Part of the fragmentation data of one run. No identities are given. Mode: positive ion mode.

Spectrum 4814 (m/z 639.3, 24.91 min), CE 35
Top (over 50%): m/z 621.2
High (20 to 50%): m/z 593.3 611.2 620.4 622.3
Mid (5 to 20%): m/z 457.3 473.3 475.2 501.2 592.5 594.3 610.4 612.2 619.3

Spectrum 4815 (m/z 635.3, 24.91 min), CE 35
Top (over 50%): m/z 617.2
High (20 to 50%): m/z 589.3 607.2
Mid (5 to 20%): m/z 454.2 472.3 480.3 498.1
Low (up to 5%): m/z 398.2 444.3 470.1 599.3

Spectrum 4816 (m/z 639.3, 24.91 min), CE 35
Top (over 50%): m/z 622.2
High (20 to 50%): m/z 594.3 612.2
Mid (5 to 20%): m/z 476.2 611.5
Low (up to 5%): m/z 457.3 458.3 474.1 475.2 484.2 502.3 593.6 604.2

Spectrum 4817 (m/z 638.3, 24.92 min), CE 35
Top (over 50%): m/z 620.2
High (20 to 50%): m/z 592.3 610.3 619.2
Mid (5 to 20%): m/z 456.3 474.2 500.2 591.5 609.5
Low (up to 5%): m/z 472.2 473.4 475.3 482.2 602.3

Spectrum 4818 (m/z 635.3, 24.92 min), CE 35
Top (over 50%): m/z 618.2
High (20 to 50%): m/z 590.3 608.3
Mid (5 to 20%): m/z 455.3 472.4 473.2 589.4 607.3 617.3
Low (up to 5%): m/z 454.2 471.2 481.3 499.2 600.2

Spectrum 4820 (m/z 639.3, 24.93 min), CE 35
Top (over 50%): m/z 621.2
High (20 to 50%): m/z 593.3 611.1 620.5 622.2
Mid (5 to 20%): m/z 457.2 474.3 475.2 501.3 592.2 594.4 610.4 612.2 619.4

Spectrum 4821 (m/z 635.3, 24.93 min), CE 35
Top (over 50%): m/z 617.2
High (20 to 50%): m/z 589.3 607.2
Mid (5 to 20%): m/z 454.2 472.2 480.3 498.2
Low (up to 5%): m/z 470.2 599.2

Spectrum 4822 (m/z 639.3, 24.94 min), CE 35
Top (over 50%): m/z 622.3
High (20 to 50%): m/z 594.2 612.1 621.7
Mid (5 to 20%): m/z 458.2 475.2 476.2
Low (up to 5%): m/z 457.2 473.2 474.2 484.3 501.2 502.2 604.2

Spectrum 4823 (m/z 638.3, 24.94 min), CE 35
Top (over 50%): m/z 620.2
High (20 to 50%): m/z 592.3 610.2 619.4
Mid (5 to 20%): m/z 456.3 474.2 475.2 500.2 591.2 609.5
Low (up to 5%): m/z 472.2 473.4 482.2 602.3

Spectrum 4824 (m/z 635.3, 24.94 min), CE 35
Top (over 50%): m/z 618.3
High (20 to 50%): m/z 590.2 608.3 617.4
Mid (5 to 20%): m/z 455.3 472.3 473.2 499.2 589.5 607.3
Low (up to 5%): m/z 471.2 481.3 498.1 600.3

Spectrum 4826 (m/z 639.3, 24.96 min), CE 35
Top (over 50%): m/z 621.2
High (20 to 50%): m/z 593.3 611.2 620.3 622.3
Mid (5 to 20%): m/z 457.2 475.2 483.1 501.2 592.5 594.3 610.2 612.2 619.2

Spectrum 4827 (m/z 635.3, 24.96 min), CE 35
Top (over 50%): m/z 617.2
High (20 to 50%): m/z 589.2 607.2
Mid (5 to 20%): m/z 454.2 472.2 480.2 498.3
Low (up to 5%): m/z 398.3 444.3 470.2 599.4

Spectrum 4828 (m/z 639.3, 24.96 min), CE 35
Top (over 50%): m/z 622.2
High (20 to 50%): m/z 594.2 612.3
Mid (5 to 20%): m/z 458.2 475.4 476.3 611.6
Low (up to 5%): m/z 474.2 484.3 502.1 604.3

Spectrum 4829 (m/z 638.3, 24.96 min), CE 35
Top (over 50%): m/z 620.2
High (20 to 50%): m/z 592.2 610.2 619.4
Mid (5 to 20%): m/z 456.1 474.2 500.2 591.2 609.3
Low (up to 5%): m/z 472.2 473.2 475.3 482.2 602.3

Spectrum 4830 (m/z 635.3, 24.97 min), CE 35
Top (over 50%): m/z 618.3
High (20 to 50%): m/z 590.3 608.1
Mid (5 to 20%): m/z 455.3 472.2 473.2 617.4
Low (up to 5%): m/z 454.2 471.2 481.2 498.1 499.2 589.5 600.3

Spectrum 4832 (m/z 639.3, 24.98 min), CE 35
Top (over 50%): m/z 621.2
High (20 to 50%): m/z 593.3 611.2 622.2
Mid (5 to 20%): m/z 457.3 475.2 592.4 594.4 610.4 612.3 619.2 620.2
Low (up to 5%): m/z 473.1 483.2

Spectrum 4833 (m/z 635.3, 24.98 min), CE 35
Top (over 50%): m/z 617.2
High (20 to 50%): m/z 589.2 607.2
Mid (5 to 20%): m/z 454.2 472.2 480.2 498.2
Low (up to 5%): m/z 398.2 470.3 599.3

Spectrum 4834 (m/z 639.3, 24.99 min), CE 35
Top (over 50%): m/z 622.3
High (20 to 50%): m/z 594.2 612.2
Mid (5 to 20%): m/z 476.2
Low (up to 5%): m/z 457.3 458.2 474.2 475.2 484.2 502.1 604.3 611.2

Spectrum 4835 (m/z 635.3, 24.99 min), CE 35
Top (over 50%): m/z 618.3
High (20 to 50%): m/z 590.3 608.3 617.6
Mid (5 to 20%): m/z 455.2 472.2 473.3 607.4
Low (up to 5%): m/z 399.3 471.2 481.2 499.2 589.5 600.2

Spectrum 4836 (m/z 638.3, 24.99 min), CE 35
Top (over 50%): m/z 620.2
High (20 to 50%): m/z 592.3 610.2 619.4
Mid (5 to 20%): m/z 456.2 473.3 474.2 475.2 500.2 591.2 609.1
Low (up to 5%): m/z 472.2 482.2 501.2

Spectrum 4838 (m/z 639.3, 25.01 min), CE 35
Top (over 50%): m/z 621.2
High (20 to 50%): m/z 611.2 620.2 622.3
Mid (5 to 20%): m/z 457.2 474.5 475.3 592.7 593.4 594.2 612.3 619.2
Low (up to 5%): m/z 501.2 610.2

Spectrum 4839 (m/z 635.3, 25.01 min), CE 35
Top (over 50%): m/z 617.2
High (20 to 50%): m/z 589.3 607.2
Mid (5 to 20%): m/z 454.2 472.2
Low (up to 5%): m/z 398.3 444.3 470.2 480.2 498.2 599.2

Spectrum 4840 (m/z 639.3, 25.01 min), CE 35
Top (over 50%): m/z 622.2
High (20 to 50%): m/z 612.1
Mid (5 to 20%): m/z 476.2 593.7 594.3
Low (up to 5%): m/z 458.2 474.2 475.2 484.2 501.3 502.3 604.2

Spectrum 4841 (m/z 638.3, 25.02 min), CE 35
Top (over 50%): m/z 620.2
High (20 to 50%): m/z 610.2 619.2
Mid (5 to 20%): m/z 456.1 474.2 591.5 592.3 609.4
Low (up to 5%): m/z 472.2 473.2 475.3 482.2 500.2 602.4

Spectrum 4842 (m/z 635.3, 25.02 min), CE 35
Top (over 50%): m/z 618.2
High (20 to 50%): m/z 590.3 608.1
Mid (5 to 20%): m/z 472.4 473.2
Low (up to 5%): m/z 454.6 455.3 471.3 481.3 499.2 589.4 600.4

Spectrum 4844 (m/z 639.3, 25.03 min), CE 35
Top (over 50%): m/z 621.2
High (20 to 50%): m/z 611.2 620.2 622.2
Mid (5 to 20%): m/z 457.2 475.3 593.3 594.2 610.4 612.2 619.3
Low (up to 5%): m/z 474.5 483.3 501.3

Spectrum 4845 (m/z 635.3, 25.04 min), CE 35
Top (over 50%): m/z 617.2
High (20 to 50%): m/z 607.2
Mid (5 to 20%): m/z 454.2 472.3 589.2
Low (up to 5%): m/z 470.1 480.2 498.1 599.3

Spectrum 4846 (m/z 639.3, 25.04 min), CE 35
Top (over 50%): m/z 622.2
High (20 to 50%): m/z 594.3 612.2
Mid (5 to 20%): m/z 475.2 476.2
Low (up to 5%): m/z 457.2 458.3 474.2 484.3 502.2 593.5 604.2 611.3

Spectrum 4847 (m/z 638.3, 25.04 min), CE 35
Top (over 50%): m/z 620.2
High (20 to 50%): m/z 610.3 619.2
Mid (5 to 20%): m/z 456.3 474.2 475.3 591.6 592.3 609.2
Low (up to 5%): m/z 472.4 473.3 482.2 500.2 602.3

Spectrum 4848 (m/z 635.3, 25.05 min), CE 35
Top (over 50%): m/z 618.3
High (20 to 50%): m/z 608.2 617.3
Mid (5 to 20%): m/z 472.3 473.2 589.4 590.3 607.3
Low (up to 5%): m/z 454.3 455.3 471.3 480.3 481.3 499.2

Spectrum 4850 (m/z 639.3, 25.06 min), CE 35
Top (over 50%): m/z 621.3
High (20 to 50%): m/z 611.2 620.4 622.2
Mid (5 to 20%): m/z 457.3 474.4 475.2 593.3 594.2 610.3 612.2 619.2
Low (up to 5%): m/z 483.3 592.4

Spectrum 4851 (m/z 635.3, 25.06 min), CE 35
Top (over 50%): m/z 617.2
High (20 to 50%): m/z 589.2 607.2
Mid (5 to 20%): m/z 454.2 472.2
Low (up to 5%): m/z 398.3 470.1 480.2 498.2 599.2

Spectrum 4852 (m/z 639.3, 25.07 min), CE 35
Top (over 50%): m/z 622.1
High (20 to 50%): m/z 594.2 612.2
Mid (5 to 20%): m/z 475.2 476.2
Low (up to 5%): m/z 458.2 474.2 483.3 484.2 502.2 604.3 611.4

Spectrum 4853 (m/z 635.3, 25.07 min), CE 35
Top (over 50%): m/z 618.3
High (20 to 50%): m/z 590.3 608.2 617.7
Mid (5 to 20%): m/z 455.4 472.3 473.2 607.1
Low (up to 5%): m/z 454.4 471.5 481.3 499.2 589.4 600.1

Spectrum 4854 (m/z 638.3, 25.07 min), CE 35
Top (over 50%): m/z 620.2
High (20 to 50%): m/z 592.3 610.3 619.5
Mid (5 to 20%): m/z 456.3 474.3 591.3 609.5
Low (up to 5%): m/z 457.3 473.3 475.2 482.2 500.3 602.3

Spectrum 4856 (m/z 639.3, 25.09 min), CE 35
Top (over 50%): m/z 621.3
High (20 to 50%): m/z 611.2 620.3 622.3
Mid (5 to 20%): m/z 457.2 474.4 475.2 592.7 593.3 594.3 610.3 612.2 619.2
Low (up to 5%): m/z 483.2

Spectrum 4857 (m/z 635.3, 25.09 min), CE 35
Top (over 50%): m/z 617.2
High (20 to 50%): m/z 607.2
Mid (5 to 20%): m/z 454.3 472.2 480.2 589.2
Low (up to 5%): m/z 398.3 470.1 498.1 599.2

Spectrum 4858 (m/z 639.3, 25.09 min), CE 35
Top (over 50%): m/z 622.2
High (20 to 50%): m/z 594.2 612.1
Mid (5 to 20%): m/z 476.2
Low (up to 5%): m/z 458.2 474.1 475.3 484.3 502.1 604.3

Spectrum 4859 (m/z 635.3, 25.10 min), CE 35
Top (over 50%): m/z 617.6 618.3
High (20 to 50%): m/z 590.3 608.2
Mid (5 to 20%): m/z 455.2 472.4 473.3 481.2 589.2 607.2
Low (up to 5%): m/z 454.2 471.3 498.5 499.2

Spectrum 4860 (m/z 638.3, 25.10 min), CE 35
Top (over 50%): m/z 620.2
High (20 to 50%): m/z 592.2 610.2 619.4
Mid (5 to 20%): m/z 456.3 474.3 482.1 500.1 591.3 609.2
Low (up to 5%): m/z 472.2 473.2 475.3 602.2

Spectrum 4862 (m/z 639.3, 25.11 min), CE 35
Top (over 50%): m/z 621.2
High (20 to 50%): m/z 611.3 620.4 622.2
Mid (5 to 20%): m/z 475.2 501.1 593.2 594.2 610.4 612.3 619.1
Low (up to 5%): m/z 457.3 474.3 483.2

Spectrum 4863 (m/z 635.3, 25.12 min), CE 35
Top (over 50%): m/z 617.2
High (20 to 50%): m/z 607.2
Mid (5 to 20%): m/z 454.2 472.2 589.2
Low (up to 5%): m/z 398.2 470.2 480.1 498.2 599.2

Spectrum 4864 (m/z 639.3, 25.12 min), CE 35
Top (over 50%): m/z 622.2
High (20 to 50%): m/z 594.2 612.3
Mid (5 to 20%): m/z 475.4 476.2 611.6
Low (up to 5%): m/z 458.2 474.3 484.3 502.2 604.3

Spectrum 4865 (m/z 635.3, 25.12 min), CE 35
Top (over 50%): m/z 618.2
High (20 to 50%): m/z 590.3 608.3 617.4
Mid (5 to 20%): m/z 472.3 473.1 607.3
Low (up to 5%): m/z 454.2 455.3 481.2 498.2 499.2 589.3 600.2

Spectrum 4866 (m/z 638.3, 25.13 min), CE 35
Top (over 50%): m/z 620.2
High (20 to 50%): m/z 592.4 610.3 619.3
Mid (5 to 20%): m/z 456.3 474.2 500.2 591.4 609.1
Low (up to 5%): m/z 472.2 473.4 475.3 482.2 602.3

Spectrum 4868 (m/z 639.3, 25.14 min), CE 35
Top (over 50%): m/z 621.3
High (20 to 50%): m/z 611.3 620.5 622.2
Mid (5 to 20%): m/z 457.3 475.2 593.3 594.2 610.3 612.2 619.2
Low (up to 5%): m/z 483.3 501.2 609.2

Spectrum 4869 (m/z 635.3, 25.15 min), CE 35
Top (over 50%): m/z 617.2
High (20 to 50%): m/z 607.2
Mid (5 to 20%): m/z 472.2 589.2
Low (up to 5%): m/z 454.2 470.1 480.2 498.3 599.2

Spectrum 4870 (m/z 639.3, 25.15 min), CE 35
Top (over 50%): m/z 622.1
High (20 to 50%): m/z 612.1
Mid (5 to 20%): m/z 476.3 594.3
Low (up to 5%): m/z 457.2 458.2 474.4 475.3 484.2 502.1 593.5 604.4

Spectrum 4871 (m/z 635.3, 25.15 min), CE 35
Top (over 50%): m/z 618.1
High (20 to 50%): m/z 608.3
Mid (5 to 20%): m/z 473.2 590.2
Low (up to 5%): m/z 455.2 472.2 481.2 498.2 499.2 607.2

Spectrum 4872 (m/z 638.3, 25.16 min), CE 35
Top (over 50%): m/z 620.2
High (20 to 50%): m/z 592.2 610.2 619.4
Mid (5 to 20%): m/z 456.2 474.2 500.1 609.4
Low (up to 5%): m/z 472.2 473.3 475.3 482.1 499.3 591.3

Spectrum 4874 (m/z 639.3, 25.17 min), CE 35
Top (over 50%): m/z 621.3
High (20 to 50%): m/z 611.2 620.3 622.4
Mid (5 to 20%): m/z 475.2 593.1 594.2 610.4 612.2 619.3
Low (up to 5%): m/z 457.2 474.4 483.3 609.4

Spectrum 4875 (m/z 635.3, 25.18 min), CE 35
Top (over 50%): m/z 617.2
High (20 to 50%): m/z 607.2
Mid (5 to 20%): m/z 472.3 589.2
Low (up to 5%): m/z 454.2 480.2 498.3

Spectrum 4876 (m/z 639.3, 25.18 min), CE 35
Top (over 50%): m/z 622.2
Mid (5 to 20%): m/z 476.2 594.2 611.7 612.4
Low (up to 5%): m/z 457.3 458.3 474.1 475.2 484.3 502.3 593.5

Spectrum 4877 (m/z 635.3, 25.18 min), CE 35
Top (over 50%): m/z 618.1
High (20 to 50%): m/z 608.2
Mid (5 to 20%): m/z 472.2 473.2 590.1 607.5
Low (up to 5%): m/z 455.3 481.3 498.2 499.3

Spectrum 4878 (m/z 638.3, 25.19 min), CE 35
Top (over 50%): m/z 620.2
High (20 to 50%): m/z 610.2 619.4
Mid (5 to 20%): m/z 456.3 474.2 500.2 591.5 592.3 609.2
Low (up to 5%): m/z 472.2 473.2 475.2 482.3 499.2

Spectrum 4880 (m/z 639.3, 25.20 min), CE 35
Top (over 50%): m/z 621.2
High (20 to 50%): m/z 611.2 620.4 622.3
Mid (5 to 20%): m/z 457.3 475.2 593.3 610.2 612.2 619.3
Low (up to 5%): m/z 476.2 483.3 592.5 609.3

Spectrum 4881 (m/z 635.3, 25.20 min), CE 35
Top (over 50%): m/z 617.2
High (20 to 50%): m/z 607.2
Mid (5 to 20%): m/z 472.3 589.2
Low (up to 5%): m/z 454.2 480.3 498.3

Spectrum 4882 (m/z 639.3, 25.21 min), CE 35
Top (over 50%): m/z 622.2
High (20 to 50%): m/z 612.1
Mid (5 to 20%): m/z 476.2 594.3
Low (up to 5%): m/z 457.4 458.3 475.3 484.2 502.3 593.4 604.2

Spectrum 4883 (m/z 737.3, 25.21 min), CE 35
Top (over 50%): m/z 447.2
Mid (5 to 20%): m/z 446.3
Low (up to 5%): m/z 448.3 719.2

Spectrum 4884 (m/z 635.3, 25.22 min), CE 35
Top (over 50%): m/z 618.3
High (20 to 50%): m/z 608.1
Mid (5 to 20%): m/z 473.2 590.4 617.4
Low (up to 5%): m/z 454.4 455.3 471.3 472.3 481.2 498.2 499.2 589.4

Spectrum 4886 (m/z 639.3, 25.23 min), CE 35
Top (over 50%): m/z 621.3
High (20 to 50%): m/z 620.5 622.2
Mid (5 to 20%): m/z 475.3 593.1 594.3 610.4 611.3 612.2 619.2
Low (up to 5%): m/z 457.2 474.3 501.2 609.2

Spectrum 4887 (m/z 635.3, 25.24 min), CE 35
Top (over 50%): m/z 617.2
High (20 to 50%): m/z 607.4
Mid (5 to 20%): m/z 472.4 589.3
Low (up to 5%): m/z 454.2 480.2 498.2 606.6

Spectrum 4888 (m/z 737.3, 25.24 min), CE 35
Top (over 50%): m/z 447.2
Mid (5 to 20%): m/z 446.4
Low (up to 5%): m/z 448.2 719.3

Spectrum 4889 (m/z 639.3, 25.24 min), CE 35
Top (over 50%): m/z 622.2
Mid (5 to 20%): m/z 476.2 594.2 611.6 612.3
Low (up to 5%): m/z 458.3 475.2 484.3 502.2

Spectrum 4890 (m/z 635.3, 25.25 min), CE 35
Top (over 50%): m/z 618.2
High (20 to 50%): m/z 608.3
Mid (5 to 20%): m/z 473.2 498.3 590.3 607.6 617.6
Low (up to 5%): m/z 455.2 472.2 481.3 499.2 600.3

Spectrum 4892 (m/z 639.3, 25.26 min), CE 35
Top (over 50%): m/z 621.3
High (20 to 50%): m/z 620.3 622.3
Mid (5 to 20%): m/z 475.2 593.3 610.2 611.2 612.3 619.2
Low (up to 5%): m/z 457.3 501.2 592.5 594.3 609.2

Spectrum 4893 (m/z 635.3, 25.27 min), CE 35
Top (over 50%): m/z 617.2
High (20 to 50%): m/z 607.2
Mid (5 to 20%): m/z 472.2 589.3
Low (up to 5%): m/z 454.2 480.2

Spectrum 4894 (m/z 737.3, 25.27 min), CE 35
Top (over 50%): m/z 447.3
Mid (5 to 20%): m/z 446.4
Low (up to 5%): m/z 719.2

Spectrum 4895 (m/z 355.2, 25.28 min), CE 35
Top (over 50%): m/z 337.1
Low (up to 5%): m/z 319.0

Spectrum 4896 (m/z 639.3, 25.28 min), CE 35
Top (over 50%): m/z 622.2
Mid (5 to 20%): m/z 476.2 594.3 612.3 621.3
Low (up to 5%): m/z 458.4 475.3 484.2 502.2 593.4 611.3

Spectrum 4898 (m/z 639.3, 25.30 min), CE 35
Top (over 50%): m/z 621.3
High (20 to 50%): m/z 620.3 622.3
Mid (5 to 20%): m/z 475.2 593.3 610.4 611.3 619.2
Low (up to 5%): m/z 457.2 501.3 592.5 594.3 609.2 612.3

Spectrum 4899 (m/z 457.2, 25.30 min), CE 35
Top (over 50%): m/z 209.0 439.0
High (20 to 50%): m/z 191.1
Mid (5 to 20%): m/z 173.2 421.0 438.4
Low (up to 5%): m/z 135.1 395.0 448.0

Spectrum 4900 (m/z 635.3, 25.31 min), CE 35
Top (over 50%): m/z 617.2
Mid (5 to 20%): m/z 472.2 589.3 607.3
Low (up to 5%): m/z 398.2 454.3 468.2 480.2 498.2

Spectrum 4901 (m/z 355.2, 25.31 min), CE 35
Top (over 50%): m/z 337.0
Low (up to 5%): m/z 319.1

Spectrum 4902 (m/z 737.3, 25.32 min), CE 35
Top (over 50%): m/z 447.2
Mid (5 to 20%): m/z 446.4 719.3
Low (up to 5%): m/z 448.1 718.2

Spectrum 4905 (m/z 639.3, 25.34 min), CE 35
Top (over 50%): m/z 621.2
High (20 to 50%): m/z 620.4
Mid (5 to 20%): m/z 475.3 593.4 610.6 611.3
Low (up to 5%): m/z 401.3 457.3 471.3 474.4 483.2 501.2

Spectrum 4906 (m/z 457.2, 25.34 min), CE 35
Top (over 50%): m/z 210.1 440.2
High (20 to 50%): m/z 191.1 192.2 209.0 439.3
Mid (5 to 20%): m/z 396.4 414.0 444.1 448.9
Low (up to 5%): m/z 174.1 421.4 422.3 446.1

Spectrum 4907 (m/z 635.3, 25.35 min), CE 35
Top (over 50%): m/z 617.2
High (20 to 50%): m/z 472.3
Mid (5 to 20%): m/z 589.2 607.3
Low (up to 5%): m/z 398.2 454.2 468.2 480.1 498.3

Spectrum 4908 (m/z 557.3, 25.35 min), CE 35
Top (over 50%): m/z 539.3
High (20 to 50%): m/z 233.2 291.1 420.3 521.2 538.6
Mid (5 to 20%): m/z 273.2 309.2 394.3 548.1
Low (up to 5%): m/z 409.3 427.0 513.4 520.5

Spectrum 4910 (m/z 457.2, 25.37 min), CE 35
Top (over 50%): m/z 209.1
High (20 to 50%): m/z 191.2 439.0
Mid (5 to 20%): m/z 173.2 421.0 438.4
Low (up to 5%): m/z 135.2

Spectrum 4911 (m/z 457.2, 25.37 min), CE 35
Top (over 50%): m/z 439.4 440.2
High (20 to 50%): m/z 191.1 192.2 209.0 210.1 449.1
Mid (5 to 20%): m/z 372.2 393.1 414.2 421.7 422.4 435.7 441.1

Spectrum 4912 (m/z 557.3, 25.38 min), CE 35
Top (over 50%): m/z 539.0
High (20 to 50%): m/z 291.2 420.2 521.2
Mid (5 to 20%): m/z 233.2 309.1 394.4
Low (up to 5%): m/z 273.2 290.5 409.1 427.2 473.1 513.3 548.1

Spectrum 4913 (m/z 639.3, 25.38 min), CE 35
Top (over 50%): m/z 620.6 621.3
Mid (5 to 20%): m/z 457.3 475.1 593.4 611.2
Low (up to 5%): m/z 401.2 471.3 483.3 501.1 610.3

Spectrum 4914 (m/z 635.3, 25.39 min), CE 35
Top (over 50%): m/z 617.2
High (20 to 50%): m/z 472.2
Mid (5 to 20%): m/z 398.1 454.2 480.2 607.2
Low (up to 5%): m/z 468.2 498.0 589.3

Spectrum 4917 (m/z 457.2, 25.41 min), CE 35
Top (over 50%): m/z 439.2 440.2
High (20 to 50%): m/z 191.1 192.2 209.2 210.1 392.7
Mid (5 to 20%): m/z 377.3 413.9 421.8 441.4 443.8 448.6 449.3

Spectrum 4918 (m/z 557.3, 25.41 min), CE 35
Top (over 50%): m/z 539.2
High (20 to 50%): m/z 291.1 420.3 521.2
Mid (5 to 20%): m/z 233.2 309.1 394.1 472.9 538.5 548.0
Low (up to 5%): m/z 273.2 511.1 513.2 520.5

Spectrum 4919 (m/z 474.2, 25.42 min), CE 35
Top (over 50%): m/z 456.0 456.8
High (20 to 50%): m/z 191.1 465.1
Mid (5 to 20%): m/z 173.2 281.5 316.1 326.5 393.2 430.4 438.4 439.2 462.2 465.8

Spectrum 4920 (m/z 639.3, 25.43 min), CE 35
Top (over 50%): m/z 621.2
Mid (5 to 20%): m/z 475.2 593.2 611.2 620.4
Low (up to 5%): m/z 401.3 457.3 474.3 483.3 501.3 610.5

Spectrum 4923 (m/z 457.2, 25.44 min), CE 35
Top (over 50%): m/z 440.1
High (20 to 50%): m/z 191.2 192.3 209.1 210.1 439.1 444.1 449.0
Mid (5 to 20%): m/z 253.3 319.1 392.9 412.2 414.3 422.1

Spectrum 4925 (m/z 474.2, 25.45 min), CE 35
Top (over 50%): m/z 456.6
Mid (5 to 20%): m/z 191.1 429.2 430.4 438.2 439.1 455.2 455.8
Low (up to 5%): m/z 282.3 413.2 421.1 427.9 446.0 465.5

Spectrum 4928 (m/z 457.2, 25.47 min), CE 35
Top (over 50%): m/z 191.1 209.1 438.9
High (20 to 50%): m/z 248.9
Mid (5 to 20%): m/z 173.2 403.0 421.0 437.8
Low (up to 5%): m/z 135.2 215.2

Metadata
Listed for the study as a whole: Physcomitrium patens, blank sample
Acquired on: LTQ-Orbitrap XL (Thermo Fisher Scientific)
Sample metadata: organism: Physcomitrium patens; strain: Gransden; tissue: gametophore; treatment: 15N treatment
Project: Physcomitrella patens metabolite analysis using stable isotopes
